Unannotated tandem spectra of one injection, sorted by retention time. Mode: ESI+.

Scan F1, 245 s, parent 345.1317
mz 272.169 intensity 100 | mz 271.169 intensity 25 | mz 328.218 intensity 22 | mz 329.346 intensity 17 | mz 214.118 intensity 14 |
mz 283.238 intensity 13 | mz 213.161 intensity 8 | mz 199.080 intensity 5 | mz 200.077 intensity 4 | mz 198.074 intensity 4 |
mz 153.133 intensity 4 | mz 311.304 intensity 3 | mz 314.252 intensity 3 | mz 169.117 intensity 3

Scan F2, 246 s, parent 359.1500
mz 271.121 intensity 100 | mz 285.141 intensity 29 | mz 227.151 intensity 21 | mz 341.275 intensity 13 | mz 197.044 intensity 4 |
mz 199.079 intensity 4 | mz 327.293 intensity 3 | mz 213.149 intensity 3 | mz 313.361 intensity 3 | mz 323.327 intensity 3 |
mz 139.076 intensity 3 | mz 299.270 intensity 2 | mz 228.216 intensity 2 | mz 305.364 intensity 2

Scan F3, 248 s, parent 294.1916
mz 123.081 intensity 100 | mz 268.045 intensity 54 | mz 190.150 intensity 52 | mz 252.809 intensity 49 | mz 248.261 intensity 48

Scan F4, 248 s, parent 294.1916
mz 276.179 intensity 100 | mz 231.122 intensity 80 | mz 101.073 intensity 33 | mz 277.178 intensity 21 | mz 123.084 intensity 19 |
mz 236.133 intensity 19 | mz 181.024 intensity 18 | mz 220.243 intensity 12 | mz 258.198 intensity 11 | mz 266.275 intensity 10 |
mz 121.066 intensity 8 | mz 213.171 intensity 8 | mz 235.127 intensity 7 | mz 145.083 intensity 7

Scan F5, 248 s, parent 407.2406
mz 375.214 intensity 100 | mz 305.169 intensity 12 | mz 323.179 intensity 11 | mz 407.236 intensity 7 | mz 304.166 intensity 4 |
mz 322.176 intensity 3 | mz 100.112 intensity 2 | mz 220.108 intensity 1 | mz 221.112 intensity 1

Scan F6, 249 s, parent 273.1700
mz 256.189 intensity 100 | mz 255.218 intensity 58 | mz 199.186 intensity 29 | mz 163.212 intensity 17 | mz 215.242 intensity 10 |
mz 229.217 intensity 6 | mz 169.128 intensity 6 | mz 113.133 intensity 5 | mz 156.029 intensity 5 | mz 145.176 intensity 4 |
mz 227.234 intensity 4 | mz 213.166 intensity 4 | mz 197.137 intensity 4 | mz 142.157 intensity 4

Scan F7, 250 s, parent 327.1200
mz 253.147 intensity 100 | mz 267.210 intensity 61 | mz 309.253 intensity 44 | mz 195.110 intensity 30 | mz 269.254 intensity 26 |
mz 133.170 intensity 24 | mz 181.105 intensity 21 | mz 177.124 intensity 17 | mz 239.212 intensity 17 | mz 251.157 intensity 15 |
mz 197.142 intensity 14 | mz 221.168 intensity 10 | mz 209.089 intensity 10 | mz 310.286 intensity 9

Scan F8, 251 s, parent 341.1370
mz 209.106 intensity 100 | mz 267.150 intensity 83 | mz 323.275 intensity 55 | mz 253.179 intensity 49 | mz 281.207 intensity 16 |
mz 197.106 intensity 16 | mz 283.190 intensity 15 | mz 199.140 intensity 14 | mz 183.079 intensity 13 | mz 193.127 intensity 12 |
mz 181.183 intensity 10 | mz 137.080 intensity 9 | mz 271.153 intensity 8 | mz 223.219 intensity 8

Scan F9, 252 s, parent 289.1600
mz 271.223 intensity 100 | mz 215.130 intensity 61 | mz 272.246 intensity 44 | mz 243.275 intensity 18 | mz 261.239 intensity 11 |
mz 170.218 intensity 10 | mz 213.240 intensity 10 | mz 202.036 intensity 7 | mz 229.222 intensity 6 | mz 231.158 intensity 6 |
mz 255.222 intensity 5 | mz 245.292 intensity 5 | mz 194.096 intensity 5 | mz 254.177 intensity 5

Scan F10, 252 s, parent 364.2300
mz 301.069 intensity 100 | mz 346.316 intensity 83 | mz 115.082 intensity 40 | mz 123.025 intensity 37 | mz 319.253 intensity 37 |
mz 169.138 intensity 34 | mz 251.121 intensity 31 | mz 347.177 intensity 28 | mz 329.066 intensity 22 | mz 283.246 intensity 19 |
mz 307.179 intensity 15 | mz 267.177 intensity 13 | mz 125.100 intensity 12 | mz 317.297 intensity 12

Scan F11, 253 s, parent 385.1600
mz 253.147 intensity 100 | mz 311.206 intensity 98 | mz 325.237 intensity 59 | mz 367.335 intensity 57 | mz 327.231 intensity 31 |
mz 267.195 intensity 23 | mz 197.147 intensity 17 | mz 181.112 intensity 16 | mz 255.277 intensity 15 | mz 195.106 intensity 11 |
mz 211.137 intensity 11 | mz 271.138 intensity 11 | mz 297.165 intensity 11 | mz 183.162 intensity 9

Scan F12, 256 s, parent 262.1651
mz 205.083 intensity 100 | mz 104.992 intensity 100 | mz 166.056 intensity 59 | mz 95.114 intensity 27 | mz 179.086 intensity 21 |
mz 257.816 intensity 20 | mz 174.010 intensity 19

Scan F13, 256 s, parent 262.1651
mz 227.077 intensity 100 | mz 245.174 intensity 93 | mz 244.160 intensity 41 | mz 127.114 intensity 16 | mz 205.077 intensity 15 |
mz 185.132 intensity 11 | mz 113.143 intensity 9 | mz 99.043 intensity 9 | mz 209.177 intensity 6 | mz 115.152 intensity 6 |
mz 217.212 intensity 6 | mz 95.082 intensity 5 | mz 156.181 intensity 5 | mz 167.143 intensity 4

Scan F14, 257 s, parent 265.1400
mz 247.133 intensity 100 | mz 149.060 intensity 90 | mz 219.138 intensity 71 | mz 265.141 intensity 66 | mz 220.110 intensity 27 |
mz 122.071 intensity 15 | mz 201.127 intensity 7 | mz 125.060 intensity 5 | mz 205.122 intensity 4 | mz 144.048 intensity 4 |
mz 123.081 intensity 3 | mz 247.167 intensity 3 | mz 207.136 intensity 3 | mz 137.096 intensity 3

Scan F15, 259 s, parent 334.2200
mz 271.158 intensity 100 | mz 316.196 intensity 61 | mz 317.203 intensity 57 | mz 289.118 intensity 35 | mz 153.120 intensity 23 |
mz 123.152 intensity 23 | mz 299.338 intensity 14 | mz 97.133 intensity 14 | mz 171.127 intensity 14 | mz 125.150 intensity 12 |
mz 213.141 intensity 12 | mz 115.118 intensity 11 | mz 169.157 intensity 10 | mz 179.170 intensity 9

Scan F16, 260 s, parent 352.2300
mz 289.137 intensity 100 | mz 334.248 intensity 93 | mz 113.035 intensity 60 | mz 97.096 intensity 39 | mz 101.090 intensity 23 |
mz 255.245 intensity 16 | mz 99.086 intensity 15 | mz 278.279 intensity 14 | mz 123.124 intensity 12 | mz 131.024 intensity 11 |
mz 171.153 intensity 9 | mz 295.344 intensity 9 | mz 141.114 intensity 7 | mz 271.196 intensity 6

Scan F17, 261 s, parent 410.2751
mz 392.324 intensity 100 | mz 329.345 intensity 72 | mz 347.247 intensity 48 | mz 334.204 intensity 44 | mz 123.056 intensity 43 |
mz 97.064 intensity 36 | mz 295.191 intensity 33 | mz 141.073 intensity 28 | mz 393.312 intensity 24 | mz 99.025 intensity 23 |
mz 365.327 intensity 21 | mz 171.131 intensity 18 | mz 115.122 intensity 16 | mz 101.037 intensity 16

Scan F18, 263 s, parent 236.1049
mz 159.086 intensity 100 | mz 218.128 intensity 18 | mz 219.056 intensity 11 | mz 159.917 intensity 5 | mz 176.136 intensity 2 |
mz 190.174 intensity 2 | mz 194.209 intensity 2 | mz 200.105 intensity 1 | mz 174.144 intensity 1

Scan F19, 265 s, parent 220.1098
mz 138.086 intensity 100 | mz 202.146 intensity 21 | mz 178.230 intensity 9 | mz 203.239 intensity 8 | mz 138.945 intensity 6 |
mz 185.240 intensity 4 | mz 164.185 intensity 3 | mz 192.205 intensity 2 | mz 174.069 intensity 2 | mz 175.221 intensity 2 |
mz 162.916 intensity 2 | mz 131.102 intensity 1 | mz 177.108 intensity 1 | mz 184.173 intensity 1

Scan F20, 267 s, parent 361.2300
mz 273.093 intensity 100 | mz 276.111 intensity 58 | mz 329.150 intensity 51 | mz 329.042 intensity 49 | mz 343.221 intensity 46 |
mz 297.128 intensity 41 | mz 187.149 intensity 39 | mz 311.141 intensity 38 | mz 337.249 intensity 37 | mz 99.045 intensity 36 |
mz 325.217 intensity 33 | mz 269.076 intensity 33 | mz 97.065 intensity 30 | mz 201.035 intensity 30

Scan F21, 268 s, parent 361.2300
mz 343.229 intensity 100 | mz 316.281 intensity 61 | mz 273.119 intensity 39 | mz 298.171 intensity 37 | mz 329.227 intensity 28 |
mz 344.257 intensity 24 | mz 270.214 intensity 18 | mz 315.203 intensity 15 | mz 325.309 intensity 15 | mz 287.180 intensity 11 |
mz 297.256 intensity 10 | mz 280.246 intensity 9 | mz 301.200 intensity 8 | mz 303.086 intensity 8

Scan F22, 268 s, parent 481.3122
mz 463.270 intensity 100 | mz 338.256 intensity 47 | mz 126.022 intensity 18 | mz 320.245 intensity 15 | mz 337.252 intensity 6 |
mz 208.064 intensity 6 | mz 228.147 intensity 5 | mz 133.086 intensity 5 | mz 214.167 intensity 3 | mz 99.044 intensity 3 |
mz 356.266 intensity 3 | mz 227.143 intensity 3 | mz 423.234 intensity 3 | mz 209.066 intensity 3

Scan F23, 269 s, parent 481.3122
mz 463.339 intensity 100 | mz 481.307 intensity 13 | mz 472.700 intensity 10 | mz 405.333 intensity 6 | mz 423.310 intensity 6 |
mz 387.190 intensity 5 | mz 462.436 intensity 4 | mz 338.276 intensity 4 | mz 369.258 intensity 4 | mz 473.466 intensity 3 |
mz 421.402 intensity 3 | mz 464.436 intensity 2 | mz 157.011 intensity 2 | mz 337.360 intensity 2

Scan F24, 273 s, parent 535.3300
mz 518.209 intensity 100 | mz 519.216 intensity 25 | mz 503.226 intensity 13 | mz 526.406 intensity 11 | mz 500.395 intensity 10 |
mz 488.285 intensity 4 | mz 281.139 intensity 4 | mz 527.431 intensity 4 | mz 524.124 intensity 4 | mz 459.361 intensity 4 |
mz 491.242 intensity 3 | mz 279.278 intensity 3 | mz 465.693 intensity 3 | mz 345.224 intensity 3

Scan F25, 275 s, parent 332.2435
mz 269.211 intensity 100 | mz 273.267 intensity 91 | mz 315.265 intensity 61 | mz 255.221 intensity 37 | mz 144.978 intensity 36 |
mz 287.322 intensity 35 | mz 314.319 intensity 32 | mz 85.068 intensity 31 | mz 297.304 intensity 20 | mz 251.286 intensity 13 |
mz 211.232 intensity 11 | mz 274.242 intensity 8 | mz 171.222 intensity 8 | mz 286.313 intensity 7

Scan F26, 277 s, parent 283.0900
mz 265.188 intensity 100 | mz 209.063 intensity 39 | mz 266.279 intensity 17 | mz 237.172 intensity 14 | mz 247.153 intensity 12 |
mz 177.119 intensity 12 | mz 225.115 intensity 12 | mz 133.063 intensity 12 | mz 195.091 intensity 11 | mz 223.101 intensity 8 |
mz 89.037 intensity 6 | mz 185.068 intensity 5 | mz 239.273 intensity 5 | mz 123.099 intensity 5

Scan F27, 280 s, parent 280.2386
mz 262.194 intensity 100 | mz 280.241 intensity 80 | mz 235.250 intensity 78 | mz 206.152 intensity 48 | mz 263.187 intensity 32 |
mz 222.202 intensity 26 | mz 223.199 intensity 23 | mz 248.149 intensity 15 | mz 234.279 intensity 14 | mz 205.165 intensity 12 |
mz 221.198 intensity 10 | mz 220.226 intensity 8 | mz 150.170 intensity 7 | mz 142.147 intensity 7

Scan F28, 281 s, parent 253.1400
mz 235.225 intensity 100 | mz 195.165 intensity 20 | mz 193.137 intensity 12 | mz 217.229 intensity 8 | mz 236.156 intensity 7 |
mz 207.191 intensity 5 | mz 179.211 intensity 4 | mz 115.101 intensity 3 | mz 177.146 intensity 3 | mz 113.081 intensity 3 |
mz 137.179 intensity 3 | mz 153.156 intensity 3 | mz 208.170 intensity 3 | mz 139.184 intensity 3

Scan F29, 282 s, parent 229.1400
mz 211.157 intensity 100 | mz 169.090 intensity 91 | mz 183.169 intensity 52 | mz 193.141 intensity 29 | mz 212.257 intensity 19 |
mz 102.094 intensity 12 | mz 155.132 intensity 10 | mz 171.068 intensity 10 | mz 144.160 intensity 10 | mz 123.059 intensity 9 |
mz 186.170 intensity 9 | mz 184.180 intensity 8 | mz 173.174 intensity 6 | mz 197.191 intensity 5

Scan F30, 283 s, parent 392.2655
mz 311.169 intensity 100 | mz 329.154 intensity 100 | mz 374.292 intensity 93 | mz 362.295 intensity 54 | mz 375.225 intensity 42 |
mz 123.060 intensity 34 | mz 347.218 intensity 33 | mz 113.079 intensity 32 | mz 149.039 intensity 27 | mz 280.179 intensity 27 |
mz 295.247 intensity 26 | mz 357.291 intensity 26 | mz 384.196 intensity 25 | mz 99.120 intensity 22

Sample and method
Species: Mus musculus; MERS coronavirus
Mass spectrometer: LTQ Orbitrap Velos
Preparation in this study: MPLEx chloroform/methanol extraction of lung homogenate; lipid (organic) phase analysed by LC-MS/MS on an LTQ Orbitrap Velos, positive mode, HSS T3 column.
Time: day 7
Treatment: icMERS-CoV MA1 infection, 5x10^6 pfu
Dose: 5x10^6 pfu
Material: lung
Strain: C57BL/6J-hDPP4
Method: lipidomics LC-MS/MS positive mode, LTQ Orbitrap Velos, HSS T3
Data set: Mouse lung lipidome response to an icMERS coronavirus MM001
Tags: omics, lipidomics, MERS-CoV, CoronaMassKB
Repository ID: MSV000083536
